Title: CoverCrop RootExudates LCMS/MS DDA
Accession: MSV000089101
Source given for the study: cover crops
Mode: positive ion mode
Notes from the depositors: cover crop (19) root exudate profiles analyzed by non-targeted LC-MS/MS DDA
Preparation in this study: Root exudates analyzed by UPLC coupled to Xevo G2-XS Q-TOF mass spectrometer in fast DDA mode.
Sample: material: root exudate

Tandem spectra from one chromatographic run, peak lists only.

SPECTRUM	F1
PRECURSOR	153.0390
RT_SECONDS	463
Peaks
53.941 Th / 7
70.993 Th / 7
115.062 Th / 6
126.047 Th / 5
126.054 Th / 7
127.054 Th / 64
128.055 Th / 7
128.064 Th / 17
135.097 Th / 5
150.046 Th / 8
151.054 Th / 100

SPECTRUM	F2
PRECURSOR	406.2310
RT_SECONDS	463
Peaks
55.055 Th / 22
100.107 Th / 33
100.114 Th / 100
101.116 Th / 27
133.107 Th / 33
159.121 Th / 23
174.023 Th / 24
187.032 Th / 40
227.034 Th / 28
229.057 Th / 30
264.030 Th / 21
269.041 Th / 30
315.143 Th / 26
377.183 Th / 41

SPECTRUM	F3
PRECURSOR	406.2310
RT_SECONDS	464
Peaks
100.111 Th / 100
100.116 Th / 78
105.041 Th / 22
153.139 Th / 14
177.130 Th / 17
202.103 Th / 20
207.014 Th / 18
215.111 Th / 18
236.170 Th / 19
277.058 Th / 18
298.108 Th / 14
344.226 Th / 17
365.102 Th / 15
391.126 Th / 15

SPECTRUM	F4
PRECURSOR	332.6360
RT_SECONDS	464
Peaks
98.026 Th / 45
105.034 Th / 64
105.070 Th / 58
120.091 Th / 59
125.076 Th / 42
133.099 Th / 100
165.099 Th / 72
179.077 Th / 85
185.151 Th / 90
201.167 Th / 48
233.148 Th / 89
250.169 Th / 58
285.060 Th / 66
331.063 Th / 49

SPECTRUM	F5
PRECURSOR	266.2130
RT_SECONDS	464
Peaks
83.082 Th / 57
111.083 Th / 37
111.091 Th / 51
122.099 Th / 44
123.122 Th / 100
125.101 Th / 43
128.109 Th / 48
145.105 Th / 40
149.031 Th / 37
156.896 Th / 52
166.076 Th / 44
167.143 Th / 71
223.131 Th / 55
264.146 Th / 44

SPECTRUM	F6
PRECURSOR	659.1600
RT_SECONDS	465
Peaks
59.048 Th / 13
202.161 Th / 30
207.066 Th / 100
265.104 Th / 28
294.227 Th / 11
435.101 Th / 26
453.106 Th / 47
453.137 Th / 21
454.119 Th / 16
511.159 Th / 17
615.305 Th / 12
617.412 Th / 12
618.255 Th / 13
631.834 Th / 16

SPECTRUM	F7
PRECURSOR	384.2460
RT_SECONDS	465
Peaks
100.112 Th / 13
140.997 Th / 14
149.024 Th / 16
189.027 Th / 15
205.095 Th / 16
210.150 Th / 15
221.089 Th / 17
238.222 Th / 21
256.224 Th / 33
343.193 Th / 100
343.206 Th / 43
352.170 Th / 21
364.174 Th / 14
384.246 Th / 13

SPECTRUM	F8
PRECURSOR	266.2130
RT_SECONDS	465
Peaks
125.096 Th / 40
127.077 Th / 38
140.111 Th / 74
145.098 Th / 30
149.132 Th / 100
165.108 Th / 88
178.103 Th / 42
179.078 Th / 30
184.125 Th / 36
185.088 Th / 30
210.114 Th / 30
211.131 Th / 30
237.150 Th / 53
248.188 Th / 35

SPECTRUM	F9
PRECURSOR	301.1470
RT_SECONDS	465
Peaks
95.083 Th / 11
105.073 Th / 14
109.102 Th / 17
121.037 Th / 17
129.069 Th / 15
131.087 Th / 100
132.088 Th / 11
143.089 Th / 18
147.086 Th / 38
202.179 Th / 14
241.149 Th / 15
255.172 Th / 61
265.113 Th / 12
284.291 Th / 36

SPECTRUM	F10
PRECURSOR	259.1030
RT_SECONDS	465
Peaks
79.058 Th / 13
91.056 Th / 32
103.055 Th / 22
105.074 Th / 59
118.921 Th / 13
128.060 Th / 16
129.072 Th / 48
141.069 Th / 19
142.078 Th / 15
143.079 Th / 19
143.090 Th / 64
157.100 Th / 100
161.064 Th / 15
195.119 Th / 15

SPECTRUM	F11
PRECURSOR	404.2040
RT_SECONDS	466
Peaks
57.075 Th / 64
123.118 Th / 35
149.026 Th / 35
157.104 Th / 35
223.113 Th / 38
237.100 Th / 66
240.107 Th / 43
281.142 Th / 44
290.194 Th / 38
322.267 Th / 100
332.227 Th / 41
363.208 Th / 85
373.218 Th / 44
386.240 Th / 38

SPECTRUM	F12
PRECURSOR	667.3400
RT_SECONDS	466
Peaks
111.046 Th / 84
215.101 Th / 69
263.135 Th / 67
271.120 Th / 86
283.176 Th / 82
284.152 Th / 96
378.198 Th / 69
479.243 Th / 65
510.676 Th / 73
570.210 Th / 82
602.987 Th / 100
619.219 Th / 94
638.339 Th / 84
658.347 Th / 80

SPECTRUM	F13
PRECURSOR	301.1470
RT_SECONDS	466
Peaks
88.076 Th / 42
106.086 Th / 22
106.094 Th / 18
109.102 Th / 82
117.069 Th / 13
131.088 Th / 100
133.064 Th / 28
144.093 Th / 13
159.117 Th / 14
185.107 Th / 16
221.069 Th / 14
241.187 Th / 13
258.278 Th / 22
284.297 Th / 68

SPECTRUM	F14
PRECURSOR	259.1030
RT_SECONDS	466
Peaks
91.055 Th / 18
105.068 Th / 50
105.076 Th / 29
107.085 Th / 15
115.053 Th / 15
128.063 Th / 36
129.073 Th / 45
143.083 Th / 31
143.091 Th / 22
157.102 Th / 100
157.111 Th / 24
165.075 Th / 14
171.075 Th / 15
185.094 Th / 20

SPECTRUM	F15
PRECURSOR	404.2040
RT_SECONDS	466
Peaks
79.057 Th / 53
128.142 Th / 34
149.023 Th / 43
221.150 Th / 50
224.143 Th / 35
231.065 Th / 33
237.077 Th / 100
244.185 Th / 33
245.146 Th / 36
264.019 Th / 51
277.180 Th / 33
308.206 Th / 37
322.156 Th / 86
337.033 Th / 45

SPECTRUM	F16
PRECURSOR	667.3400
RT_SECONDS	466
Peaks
149.139 Th / 14
265.103 Th / 14
326.179 Th / 13
359.177 Th / 22
443.126 Th / 12
453.119 Th / 20
482.787 Th / 17
491.103 Th / 20
522.450 Th / 35
540.810 Th / 12
551.161 Th / 12
572.151 Th / 12
634.395 Th / 12
667.341 Th / 100

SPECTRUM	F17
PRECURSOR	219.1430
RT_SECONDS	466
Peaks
91.056 Th / 13
105.069 Th / 10
119.086 Th / 30
121.103 Th / 15
130.079 Th / 7
132.091 Th / 8
133.104 Th / 19
133.110 Th / 7
135.079 Th / 10
145.101 Th / 7
147.119 Th / 10
161.134 Th / 12
175.148 Th / 9
203.145 Th / 100

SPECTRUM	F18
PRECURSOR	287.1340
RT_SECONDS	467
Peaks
115.057 Th / 12
131.057 Th / 9
131.088 Th / 12
134.118 Th / 10
157.102 Th / 12
159.078 Th / 100
159.088 Th / 72
160.088 Th / 13
170.105 Th / 9
171.079 Th / 18
171.088 Th / 17
185.100 Th / 34
206.185 Th / 19
206.196 Th / 21

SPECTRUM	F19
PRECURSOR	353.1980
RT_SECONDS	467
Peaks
117.962 Th / 8
123.040 Th / 7
125.020 Th / 6
182.120 Th / 8
204.976 Th / 6
215.153 Th / 7
235.056 Th / 6
237.107 Th / 19
249.199 Th / 10
251.121 Th / 7
251.130 Th / 8
254.877 Th / 8
265.147 Th / 12
313.140 Th / 100

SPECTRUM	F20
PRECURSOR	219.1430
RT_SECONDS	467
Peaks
115.060 Th / 16
118.040 Th / 10
119.088 Th / 39
121.101 Th / 19
121.109 Th / 13
133.099 Th / 24
141.010 Th / 11
145.104 Th / 20
161.138 Th / 9
177.163 Th / 9
187.113 Th / 29
188.117 Th / 16
203.145 Th / 100
204.150 Th / 19

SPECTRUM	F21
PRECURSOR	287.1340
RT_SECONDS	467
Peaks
128.063 Th / 9
131.085 Th / 20
131.094 Th / 13
143.083 Th / 12
143.091 Th / 10
145.075 Th / 18
157.107 Th / 22
159.080 Th / 100
171.085 Th / 19
185.096 Th / 15
185.109 Th / 12
227.138 Th / 9
241.162 Th / 17
241.194 Th / 10

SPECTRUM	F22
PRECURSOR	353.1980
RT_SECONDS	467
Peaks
123.123 Th / 11
149.062 Th / 9
160.125 Th / 6
211.092 Th / 7
224.079 Th / 6
251.131 Th / 8
252.881 Th / 7
253.110 Th / 6
267.130 Th / 16
305.232 Th / 6
308.199 Th / 6
313.140 Th / 100
313.161 Th / 22
335.222 Th / 15

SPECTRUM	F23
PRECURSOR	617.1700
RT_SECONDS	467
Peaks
177.116 Th / 29
204.118 Th / 28
207.057 Th / 27
330.126 Th / 31
349.175 Th / 46
353.165 Th / 50
394.174 Th / 36
403.107 Th / 100
421.157 Th / 33
489.166 Th / 35
507.934 Th / 31
518.258 Th / 27
566.239 Th / 27
577.185 Th / 47

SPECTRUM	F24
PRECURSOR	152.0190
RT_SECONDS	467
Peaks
69.992 Th / 100
70.986 Th / 37
70.993 Th / 37
95.063 Th / 22
98.962 Th / 99
98.969 Th / 34
99.947 Th / 17
102.048 Th / 40
124.969 Th / 50
125.038 Th / 16
127.049 Th / 16
127.059 Th / 31
135.095 Th / 15
152.023 Th / 41

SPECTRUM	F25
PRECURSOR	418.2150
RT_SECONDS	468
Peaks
101.067 Th / 40
111.043 Th / 59
111.052 Th / 33
123.116 Th / 10
129.055 Th / 100
166.100 Th / 9
183.098 Th / 13
183.106 Th / 15
201.113 Th / 80
214.131 Th / 7
220.171 Th / 9
280.190 Th / 8
291.167 Th / 13
338.020 Th / 10

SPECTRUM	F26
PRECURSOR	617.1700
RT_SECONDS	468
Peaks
139.087 Th / 34
200.082 Th / 22
229.044 Th / 24
345.119 Th / 31
375.189 Th / 21
403.102 Th / 100
422.164 Th / 30
439.305 Th / 27
535.118 Th / 24
572.324 Th / 47
573.352 Th / 23
577.755 Th / 24
599.287 Th / 40
600.272 Th / 22

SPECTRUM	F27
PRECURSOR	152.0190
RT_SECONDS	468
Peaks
69.953 Th / 30
69.993 Th / 34
69.998 Th / 61
80.050 Th / 19
84.950 Th / 16
93.068 Th / 16
96.041 Th / 19
107.086 Th / 25
124.964 Th / 100
125.040 Th / 16
126.965 Th / 20
127.063 Th / 27
150.042 Th / 42
150.049 Th / 50

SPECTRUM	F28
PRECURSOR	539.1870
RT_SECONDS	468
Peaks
195.063 Th / 9
281.101 Th / 100
282.104 Th / 9
367.137 Th / 87
368.143 Th / 11
453.172 Th / 48
454.177 Th / 6

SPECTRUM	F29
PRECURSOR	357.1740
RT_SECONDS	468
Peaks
148.081 Th / 53
151.079 Th / 60
153.110 Th / 68
162.042 Th / 83
209.082 Th / 57
215.107 Th / 62
241.089 Th / 95
274.123 Th / 62
276.107 Th / 100
313.208 Th / 61
314.215 Th / 49
317.116 Th / 76
317.136 Th / 49
319.190 Th / 43

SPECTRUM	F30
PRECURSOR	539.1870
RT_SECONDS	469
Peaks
195.063 Th / 13
281.099 Th / 100
282.102 Th / 9
367.136 Th / 96
368.135 Th / 10
368.148 Th / 4
453.174 Th / 57

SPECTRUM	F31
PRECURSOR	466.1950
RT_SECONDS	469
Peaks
119.096 Th / 64
121.046 Th / 73
181.141 Th / 49
213.092 Th / 42
261.171 Th / 37
265.103 Th / 100
295.062 Th / 39
349.140 Th / 59
408.108 Th / 45
449.227 Th / 46

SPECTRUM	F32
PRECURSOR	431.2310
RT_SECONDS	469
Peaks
137.098 Th / 30
149.019 Th / 18
171.050 Th / 16
177.051 Th / 14
205.048 Th / 15
205.969 Th / 27
235.099 Th / 25
260.230 Th / 24
307.076 Th / 18
308.089 Th / 23
309.088 Th / 100
333.174 Th / 21
344.170 Th / 19
391.220 Th / 15

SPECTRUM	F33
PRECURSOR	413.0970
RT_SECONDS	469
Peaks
121.032 Th / 11
149.025 Th / 50
189.055 Th / 21
190.060 Th / 9
207.068 Th / 16
289.114 Th / 44
290.120 Th / 100
291.093 Th / 5
291.106 Th / 7
291.121 Th / 17
297.040 Th / 77
355.082 Th / 9
356.082 Th / 7
373.192 Th / 16

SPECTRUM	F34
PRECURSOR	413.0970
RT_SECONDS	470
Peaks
149.025 Th / 51
170.073 Th / 6
189.054 Th / 30
207.063 Th / 18
247.107 Th / 5
289.116 Th / 75
290.119 Th / 100
291.109 Th / 42
297.041 Th / 94
318.213 Th / 12
352.201 Th / 8
355.083 Th / 50
373.201 Th / 14
377.204 Th / 7

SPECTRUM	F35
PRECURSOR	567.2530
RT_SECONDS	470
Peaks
207.071 Th / 5
261.152 Th / 8
295.132 Th / 100
296.134 Th / 4

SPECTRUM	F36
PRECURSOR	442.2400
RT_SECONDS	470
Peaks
179.152 Th / 33
249.109 Th / 46
273.094 Th / 36
287.174 Th / 100
287.189 Th / 26
288.181 Th / 33
336.254 Th / 37
343.190 Th / 49
360.187 Th / 33
389.778 Th / 35
401.173 Th / 39
402.233 Th / 28
424.245 Th / 27
442.245 Th / 45

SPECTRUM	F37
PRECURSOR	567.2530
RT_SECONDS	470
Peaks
179.071 Th / 7
207.060 Th / 4
240.203 Th / 10
295.131 Th / 100
296.139 Th / 6
355.074 Th / 6
453.132 Th / 4

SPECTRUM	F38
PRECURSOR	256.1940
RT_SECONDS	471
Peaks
71.086 Th / 25
123.116 Th / 28
150.042 Th / 36
184.114 Th / 36
185.124 Th / 59
198.127 Th / 58
199.129 Th / 28
199.145 Th / 44
200.093 Th / 25
200.148 Th / 37
222.122 Th / 43
225.076 Th / 100
240.096 Th / 67
240.106 Th / 48

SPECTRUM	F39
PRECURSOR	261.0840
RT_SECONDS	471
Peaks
77.042 Th / 10
103.055 Th / 15
105.034 Th / 85
129.070 Th / 41
131.050 Th / 40
142.078 Th / 8
153.069 Th / 25
155.082 Th / 47
155.090 Th / 72
156.092 Th / 16
157.100 Th / 11
159.045 Th / 100
183.077 Th / 12
220.201 Th / 8

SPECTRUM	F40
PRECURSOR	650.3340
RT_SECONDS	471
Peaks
155.011 Th / 49
253.110 Th / 44
343.172 Th / 44
345.217 Th / 46
409.168 Th / 49
410.200 Th / 53
442.092 Th / 58
449.159 Th / 54
453.115 Th / 65
460.220 Th / 61
525.175 Th / 46
551.120 Th / 100
569.081 Th / 46
609.362 Th / 79

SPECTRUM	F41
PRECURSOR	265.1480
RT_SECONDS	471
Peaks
81.071 Th / 7
119.088 Th / 7
121.037 Th / 18
149.025 Th / 100
150.032 Th / 10
167.096 Th / 12
167.151 Th / 7
177.172 Th / 7
181.061 Th / 13
204.095 Th / 7
215.178 Th / 8
220.079 Th / 11
249.208 Th / 12
250.094 Th / 10

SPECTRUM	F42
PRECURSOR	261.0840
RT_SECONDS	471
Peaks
77.038 Th / 9
91.056 Th / 8
105.034 Th / 51
115.054 Th / 11
128.063 Th / 7
129.071 Th / 27
131.050 Th / 28
132.056 Th / 7
142.079 Th / 10
145.068 Th / 9
155.087 Th / 100
156.087 Th / 8
157.111 Th / 7
159.044 Th / 84

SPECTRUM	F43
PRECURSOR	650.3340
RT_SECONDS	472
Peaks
229.052 Th / 52
267.165 Th / 52
274.191 Th / 35
295.131 Th / 46
314.174 Th / 45
326.195 Th / 35
346.206 Th / 37
381.077 Th / 37
439.158 Th / 55
479.136 Th / 44
493.779 Th / 39
551.127 Th / 100
562.792 Th / 40
601.390 Th / 60

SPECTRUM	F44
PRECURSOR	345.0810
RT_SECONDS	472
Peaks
128.072 Th / 7
157.065 Th / 6
171.077 Th / 8
171.087 Th / 14
173.106 Th / 8
203.107 Th / 100
204.109 Th / 8
227.144 Th / 17
228.146 Th / 6
263.215 Th / 24
269.191 Th / 6
305.281 Th / 6
327.185 Th / 9
328.224 Th / 6

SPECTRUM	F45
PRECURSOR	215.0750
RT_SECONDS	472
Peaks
106.067 Th / 5
115.053 Th / 21
127.051 Th / 7
128.060 Th / 13
128.068 Th / 7
129.073 Th / 18
142.055 Th / 10
152.065 Th / 7
153.070 Th / 64
154.073 Th / 14
154.083 Th / 28
155.086 Th / 100
156.088 Th / 19
175.058 Th / 6

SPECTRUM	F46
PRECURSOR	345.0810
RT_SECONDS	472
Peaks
131.082 Th / 5
157.102 Th / 10
171.077 Th / 11
171.084 Th / 5
188.081 Th / 8
203.107 Th / 100
215.113 Th / 5
227.141 Th / 6
227.152 Th / 10
263.210 Th / 13
263.222 Th / 6
263.242 Th / 5
285.187 Th / 6
304.235 Th / 7

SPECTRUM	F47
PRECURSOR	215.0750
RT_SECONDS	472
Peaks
115.056 Th / 24
117.075 Th / 9
127.052 Th / 33
127.061 Th / 24
128.058 Th / 8
128.066 Th / 13
129.070 Th / 41
153.072 Th / 89
154.078 Th / 9
155.079 Th / 30
155.088 Th / 100
156.095 Th / 11
159.044 Th / 8
168.064 Th / 9

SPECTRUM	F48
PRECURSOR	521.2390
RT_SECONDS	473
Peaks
209.120 Th / 38
291.198 Th / 32
347.651 Th / 48
437.236 Th / 30
439.139 Th / 45
463.047 Th / 37
481.222 Th / 41
481.246 Th / 38
490.260 Th / 32
492.238 Th / 49
492.752 Th / 47
503.236 Th / 36
512.763 Th / 56
521.233 Th / 100

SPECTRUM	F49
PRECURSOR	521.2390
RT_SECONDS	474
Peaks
88.035 Th / 28
189.049 Th / 33
236.042 Th / 27
245.059 Th / 35
267.176 Th / 30
295.189 Th / 28
355.147 Th / 35
374.241 Th / 100
381.107 Th / 60
461.140 Th / 32
477.025 Th / 33
492.235 Th / 84
493.244 Th / 43
512.761 Th / 62

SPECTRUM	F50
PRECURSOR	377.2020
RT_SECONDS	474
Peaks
112.119 Th / 48
133.103 Th / 25
152.145 Th / 22
161.013 Th / 18
195.069 Th / 25
222.108 Th / 17
239.097 Th / 18
244.217 Th / 45
295.131 Th / 100
296.141 Th / 43
336.205 Th / 18
337.153 Th / 21
337.162 Th / 40
359.224 Th / 21

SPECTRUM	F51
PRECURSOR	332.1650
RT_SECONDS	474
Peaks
100.124 Th / 10
127.078 Th / 14
135.061 Th / 10
149.015 Th / 8
149.140 Th / 8
150.091 Th / 12
184.048 Th / 10
207.109 Th / 100
207.120 Th / 26
259.079 Th / 15
272.250 Th / 11
286.181 Th / 9
286.197 Th / 16
288.206 Th / 9

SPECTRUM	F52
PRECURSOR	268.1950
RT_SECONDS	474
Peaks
79.063 Th / 7
100.117 Th / 31
125.003 Th / 7
127.062 Th / 8
130.168 Th / 6
141.129 Th / 100
142.027 Th / 8
151.080 Th / 9
153.023 Th / 7
167.086 Th / 8
169.100 Th / 7
184.136 Th / 6
199.122 Th / 6
268.199 Th / 31

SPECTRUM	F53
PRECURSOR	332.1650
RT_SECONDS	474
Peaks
133.067 Th / 5
140.106 Th / 6
146.107 Th / 5
150.088 Th / 8
157.106 Th / 5
158.102 Th / 7
177.128 Th / 10
204.070 Th / 6
207.109 Th / 100
208.111 Th / 6
273.132 Th / 5
286.205 Th / 7
314.177 Th / 9
314.279 Th / 8

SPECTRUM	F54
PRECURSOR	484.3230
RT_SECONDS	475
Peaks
79.055 Th / 8
101.055 Th / 36
101.063 Th / 100
139.077 Th / 7
159.101 Th / 9
177.063 Th / 12
261.208 Th / 7
316.274 Th / 8
368.060 Th / 11
382.683 Th / 9
411.182 Th / 7
422.267 Th / 8
442.950 Th / 13
466.271 Th / 10

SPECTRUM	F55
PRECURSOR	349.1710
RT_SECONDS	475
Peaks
181.106 Th / 44
184.127 Th / 28
195.116 Th / 38
199.124 Th / 32
215.146 Th / 60
217.126 Th / 58
225.128 Th / 34
233.154 Th / 51
267.138 Th / 42
285.184 Th / 45
285.199 Th / 35
303.201 Th / 100
313.178 Th / 36
331.207 Th / 41

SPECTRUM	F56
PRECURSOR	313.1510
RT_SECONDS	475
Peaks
91.050 Th / 61
105.068 Th / 100
156.117 Th / 37
156.898 Th / 41
177.113 Th / 56
180.076 Th / 38
181.104 Th / 53
187.087 Th / 37
195.111 Th / 50
195.123 Th / 67
196.118 Th / 46
225.107 Th / 44
239.093 Th / 63
296.212 Th / 37

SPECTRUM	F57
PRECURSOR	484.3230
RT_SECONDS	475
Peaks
101.060 Th / 100
102.068 Th / 9
176.146 Th / 7
191.091 Th / 17
261.210 Th / 9
318.191 Th / 8
320.938 Th / 9
343.215 Th / 8
364.154 Th / 10
402.109 Th / 8
444.218 Th / 9
444.234 Th / 6
466.206 Th / 10
467.217 Th / 9

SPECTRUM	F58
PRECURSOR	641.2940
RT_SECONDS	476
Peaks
265.130 Th / 23
346.118 Th / 21
397.156 Th / 34
453.169 Th / 100
453.186 Th / 70
454.200 Th / 21
461.312 Th / 27
471.182 Th / 28
473.281 Th / 45
498.329 Th / 20
520.998 Th / 28
535.342 Th / 26
560.079 Th / 22
622.984 Th / 27

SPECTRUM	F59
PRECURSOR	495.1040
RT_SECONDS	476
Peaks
101.061 Th / 19
149.024 Th / 14
207.062 Th / 27
229.046 Th / 73
229.060 Th / 45
230.052 Th / 14
304.166 Th / 12
307.117 Th / 12
395.074 Th / 100
395.096 Th / 14
396.068 Th / 23
406.158 Th / 14
445.198 Th / 10
455.088 Th / 14

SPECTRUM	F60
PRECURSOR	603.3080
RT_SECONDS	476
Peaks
207.070 Th / 26
227.119 Th / 43
227.133 Th / 100
245.137 Th / 22
355.078 Th / 26
397.222 Th / 55
397.246 Th / 24
404.240 Th / 21
415.224 Th / 29
415.236 Th / 78
541.165 Th / 19
550.311 Th / 49
567.313 Th / 65
585.320 Th / 23

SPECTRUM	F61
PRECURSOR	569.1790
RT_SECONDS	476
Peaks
207.069 Th / 25
265.107 Th / 100
266.116 Th / 15
298.192 Th / 11
305.098 Th / 10
305.109 Th / 10
323.151 Th / 9
329.098 Th / 9
406.774 Th / 10
453.114 Th / 30
501.304 Th / 13
511.171 Th / 58
512.179 Th / 10
523.142 Th / 11

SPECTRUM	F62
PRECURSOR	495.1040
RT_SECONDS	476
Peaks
101.057 Th / 12
109.085 Th / 12
149.027 Th / 33
199.146 Th / 11
207.069 Th / 69
229.046 Th / 100
233.861 Th / 12
281.115 Th / 12
369.163 Th / 11
395.073 Th / 94
396.078 Th / 29
417.262 Th / 16
465.199 Th / 13
477.308 Th / 12

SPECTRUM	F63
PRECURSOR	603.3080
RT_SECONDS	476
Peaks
171.102 Th / 74
207.063 Th / 15
207.071 Th / 28
227.124 Th / 26
227.132 Th / 42
397.222 Th / 83
398.234 Th / 15
413.125 Th / 19
415.232 Th / 100
416.246 Th / 14
518.622 Th / 28
549.305 Th / 38
567.322 Th / 45
585.345 Th / 14

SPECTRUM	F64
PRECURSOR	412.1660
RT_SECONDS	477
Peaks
121.031 Th / 8
138.062 Th / 8
149.017 Th / 26
149.026 Th / 48
149.140 Th / 8
189.055 Th / 54
207.071 Th / 44
289.116 Th / 37
290.126 Th / 17
297.040 Th / 100
297.054 Th / 19
298.180 Th / 11
304.989 Th / 11
355.083 Th / 28

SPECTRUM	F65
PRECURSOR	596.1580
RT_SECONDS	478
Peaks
149.024 Th / 29
207.066 Th / 100
208.069 Th / 4
355.074 Th / 5
355.090 Th / 9
413.125 Th / 48
414.129 Th / 8
561.141 Th / 20
562.145 Th / 6

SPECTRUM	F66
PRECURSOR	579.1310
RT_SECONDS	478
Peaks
149.023 Th / 55
189.057 Th / 4
207.065 Th / 100
208.071 Th / 7
355.080 Th / 10
355.091 Th / 5
413.127 Th / 22
414.131 Th / 5
561.142 Th / 6

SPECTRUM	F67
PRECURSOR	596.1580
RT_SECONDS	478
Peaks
149.024 Th / 30
207.065 Th / 100
208.070 Th / 9
355.080 Th / 7
413.123 Th / 31
414.124 Th / 6
561.142 Th / 14
562.149 Th / 6

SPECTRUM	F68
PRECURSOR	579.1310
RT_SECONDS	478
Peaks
149.023 Th / 53
207.065 Th / 100
355.081 Th / 9
413.127 Th / 13

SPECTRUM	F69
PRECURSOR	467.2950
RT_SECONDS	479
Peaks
101.060 Th / 100
121.041 Th / 18
125.097 Th / 9
209.136 Th / 6
292.105 Th / 6
349.201 Th / 6
360.271 Th / 7
386.147 Th / 6
426.277 Th / 6
431.291 Th / 7
432.203 Th / 13
433.221 Th / 9
449.208 Th / 16
449.235 Th / 12

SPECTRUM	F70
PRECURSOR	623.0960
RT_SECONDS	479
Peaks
149.025 Th / 15
207.069 Th / 100
229.051 Th / 39
230.053 Th / 5
421.227 Th / 5
435.103 Th / 5
457.082 Th / 5

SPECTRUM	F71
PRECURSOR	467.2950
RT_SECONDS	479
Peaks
101.061 Th / 100
102.062 Th / 11
127.080 Th / 8
173.133 Th / 7
196.105 Th / 12
210.185 Th / 7
242.154 Th / 8
284.133 Th / 9
318.208 Th / 7
321.225 Th / 6
341.121 Th / 7
342.161 Th / 8
418.226 Th / 8
467.300 Th / 12

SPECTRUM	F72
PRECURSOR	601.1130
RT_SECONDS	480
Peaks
149.025 Th / 7
207.064 Th / 24
229.047 Th / 100
230.051 Th / 8
435.105 Th / 6

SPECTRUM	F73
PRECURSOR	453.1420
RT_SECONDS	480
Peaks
124.118 Th / 19
135.123 Th / 18
149.036 Th / 15
207.065 Th / 20
258.116 Th / 16
262.095 Th / 18
303.201 Th / 15
375.114 Th / 19
391.200 Th / 17
412.242 Th / 64
412.262 Th / 100
413.264 Th / 54
419.511 Th / 21
448.285 Th / 21

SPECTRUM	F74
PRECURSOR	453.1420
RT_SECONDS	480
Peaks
120.085 Th / 10
132.107 Th / 8
237.019 Th / 10
249.144 Th / 7
257.130 Th / 7
288.257 Th / 12
336.164 Th / 14
350.789 Th / 10
373.335 Th / 17
412.253 Th / 100
412.271 Th / 57
412.286 Th / 14
413.227 Th / 16
413.262 Th / 35

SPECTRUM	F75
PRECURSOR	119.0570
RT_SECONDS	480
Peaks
65.032 Th / 5
65.042 Th / 18
77.041 Th / 54
78.014 Th / 9
78.042 Th / 24
78.047 Th / 26
79.055 Th / 7
91.055 Th / 76
91.061 Th / 26
102.043 Th / 6
102.054 Th / 11
103.056 Th / 100
115.052 Th / 12
116.055 Th / 10

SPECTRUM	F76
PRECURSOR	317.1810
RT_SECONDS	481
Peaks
91.054 Th / 10
95.085 Th / 13
139.122 Th / 13
147.126 Th / 12
165.132 Th / 19
187.147 Th / 10
198.152 Th / 11
211.155 Th / 14
215.141 Th / 12
215.153 Th / 41
229.162 Th / 13
243.219 Th / 13
253.202 Th / 23
271.208 Th / 100

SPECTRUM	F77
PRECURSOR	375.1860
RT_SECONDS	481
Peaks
91.049 Th / 31
123.038 Th / 17
123.055 Th / 14
177.129 Th / 100
205.126 Th / 94
209.154 Th / 23
219.143 Th / 22
233.123 Th / 21
264.236 Th / 18
265.149 Th / 50
295.157 Th / 15
317.108 Th / 14
358.217 Th / 22
369.980 Th / 18

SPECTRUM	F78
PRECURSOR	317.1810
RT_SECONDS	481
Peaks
105.075 Th / 30
133.099 Th / 35
143.093 Th / 28
145.102 Th / 32
159.079 Th / 46
189.128 Th / 26
215.134 Th / 37
215.146 Th / 95
243.213 Th / 62
253.190 Th / 31
271.198 Th / 87
271.212 Th / 100
272.211 Th / 67
277.167 Th / 30

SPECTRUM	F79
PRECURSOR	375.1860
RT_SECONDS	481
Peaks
91.063 Th / 34
121.103 Th / 15
177.129 Th / 22
179.140 Th / 10
179.146 Th / 11
205.121 Th / 100
210.111 Th / 13
211.885 Th / 14
235.203 Th / 17
254.108 Th / 12
316.174 Th / 12
317.206 Th / 9
344.172 Th / 14
357.267 Th / 16

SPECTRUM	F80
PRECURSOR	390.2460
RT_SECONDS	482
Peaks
101.036 Th / 9
144.041 Th / 100
155.113 Th / 17
155.121 Th / 43
226.120 Th / 92
227.126 Th / 4
308.201 Th / 6
346.287 Th / 4
347.191 Th / 5
349.149 Th / 6
390.243 Th / 6

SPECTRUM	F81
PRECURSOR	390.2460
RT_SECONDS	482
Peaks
73.042 Th / 5
101.033 Th / 5
144.040 Th / 88
155.118 Th / 33
183.120 Th / 5
226.119 Th / 100
227.123 Th / 11
308.199 Th / 7
349.106 Th / 5

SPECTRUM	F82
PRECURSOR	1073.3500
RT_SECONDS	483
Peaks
418.129 Th / 16
557.390 Th / 21
634.228 Th / 16
733.196 Th / 21
882.593 Th / 16
912.699 Th / 27
1022.612 Th / 18
1027.435 Th / 18
1030.958 Th / 44
1031.989 Th / 18
1040.646 Th / 27
1051.074 Th / 18
1054.206 Th / 16
1060.423 Th / 100

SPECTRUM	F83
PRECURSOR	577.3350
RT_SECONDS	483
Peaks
139.077 Th / 41
232.960 Th / 53
300.289 Th / 62
383.310 Th / 46
392.254 Th / 53
411.208 Th / 37
469.037 Th / 38
479.115 Th / 44
484.222 Th / 90
503.252 Th / 100
504.241 Th / 85
519.106 Th / 69
524.367 Th / 40
571.098 Th / 40

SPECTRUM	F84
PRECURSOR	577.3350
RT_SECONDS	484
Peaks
169.023 Th / 14
220.163 Th / 15
249.193 Th / 18
252.900 Th / 13
264.111 Th / 31
280.120 Th / 25
300.288 Th / 17
412.200 Th / 14
419.263 Th / 14
500.255 Th / 21
506.310 Th / 13
554.725 Th / 30
559.317 Th / 27
577.341 Th / 100

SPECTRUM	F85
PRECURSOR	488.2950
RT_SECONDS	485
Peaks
83.086 Th / 14
100.114 Th / 100
130.042 Th / 12
214.148 Th / 13
282.142 Th / 12
325.160 Th / 13
347.144 Th / 14
347.160 Th / 24
365.106 Th / 14
389.175 Th / 14
447.309 Th / 13
448.214 Th / 13
453.227 Th / 12
488.301 Th / 34

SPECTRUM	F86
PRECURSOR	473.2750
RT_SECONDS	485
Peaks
147.079 Th / 6
206.046 Th / 100
207.049 Th / 15
210.085 Th / 6
230.214 Th / 7
237.094 Th / 11
268.265 Th / 98
269.270 Th / 8
335.300 Th / 18
347.186 Th / 7
364.201 Th / 6
374.286 Th / 5
375.215 Th / 6
383.256 Th / 10

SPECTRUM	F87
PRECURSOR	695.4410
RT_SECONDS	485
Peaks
115.962 Th / 57
236.141 Th / 63
240.121 Th / 71
258.113 Th / 86
265.115 Th / 67
315.183 Th / 57
365.238 Th / 100
436.250 Th / 84
437.201 Th / 73
445.343 Th / 69
556.242 Th / 61
641.346 Th / 90
659.792 Th / 59
678.317 Th / 71

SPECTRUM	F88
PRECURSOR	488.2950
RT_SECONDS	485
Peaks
100.113 Th / 100
100.120 Th / 52
249.175 Th / 12
265.078 Th / 14
280.027 Th / 11
295.015 Th / 11
347.168 Th / 41
348.147 Th / 11
365.098 Th / 22
365.131 Th / 22
370.720 Th / 13
384.170 Th / 12
448.234 Th / 11
471.324 Th / 11

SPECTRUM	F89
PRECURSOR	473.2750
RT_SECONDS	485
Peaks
160.996 Th / 15
166.064 Th / 11
206.044 Th / 97
206.058 Th / 17
222.122 Th / 13
267.285 Th / 16
268.263 Th / 100
268.277 Th / 18
269.269 Th / 15
287.073 Th / 12
313.330 Th / 15
335.306 Th / 17
351.122 Th / 12
387.177 Th / 13

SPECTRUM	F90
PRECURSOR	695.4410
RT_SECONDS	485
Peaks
142.940 Th / 82
145.103 Th / 92
293.087 Th / 89
301.299 Th / 76
447.209 Th / 82
509.255 Th / 74
585.877 Th / 79
595.281 Th / 100
602.222 Th / 79
613.344 Th / 95
647.311 Th / 82
651.228 Th / 92
656.138 Th / 71
676.333 Th / 76

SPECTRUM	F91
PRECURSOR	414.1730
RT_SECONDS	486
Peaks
119.086 Th / 100
190.059 Th / 54
220.146 Th / 24
221.149 Th / 25
223.016 Th / 30
250.223 Th / 25
253.189 Th / 27
297.062 Th / 26
298.042 Th / 79
314.263 Th / 36
330.236 Th / 47
332.842 Th / 24
348.063 Th / 31
368.027 Th / 39
